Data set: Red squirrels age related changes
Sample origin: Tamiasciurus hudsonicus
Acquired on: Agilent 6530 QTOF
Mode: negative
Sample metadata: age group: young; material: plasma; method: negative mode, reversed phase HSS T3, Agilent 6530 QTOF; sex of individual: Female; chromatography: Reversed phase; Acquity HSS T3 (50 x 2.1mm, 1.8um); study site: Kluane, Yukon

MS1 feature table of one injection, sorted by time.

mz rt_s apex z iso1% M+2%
584.357 1277 4.0e3 1 37 -
351.227 1277 1.4e3 1 29 39
594.371 1277 1.3e3 - - -
383.240 1277 1.2e3 - - -
164.926 1277 2.4e3 - - -
333.205 1277 2.0e3 - - -
279.163 1277 1.9e3 - - -
207.835 1277 1.4e3 - - -
307.188 1278 2.4e3 - - -
229.181 1278 2.2e3 - - -
364.226 1280 2.0e3 - - -
207.836 1280 1.9e3 - - -
415.317 1280 1.4e3 - - -
389.270 1281 7.1e3 1 30 -
391.284 1282 2.7e3 1 29 -
267.148 1283 2.4e3 - - -
333.136 1283 2.1e3 1 17 -
233.861 1283 1.5e3 - - -
129.936 1284 2.0e3 - - -
536.299 1284 3.3e3 1 30 -
502.274 1285 1.8e3 1 27 43
485.260 1285 2.9e3 1 32 -
205.840 1285 1.8e3 - - -
146.929 1286 1.4e3 - - -
269.212 1286 2.8e3 - - -
593.368 1287 3.3e3 - - -
102.955 1287 2.5e3 - - -
295.228 1287 6.0e3 - - -
339.215 1287 2.0e3 - - -
465.314 1287 1.3e3 - - -
319.226 1288 2.3e3 - - -
378.267 1289 1.3e3 - - -
625.360 1289 1.6e3 1 52 -
233.860 1291 1.3e3 - - -
637.359 1291 5.5e3 1 43 10
163.897 1291 3.2e3 - - -
387.239 1292 2.9e3 1 20 -
647.378 1292 1.2e3 - - -
469.361 1292 1.3e3 - - -
276.160 1293 3.3e3 - - -
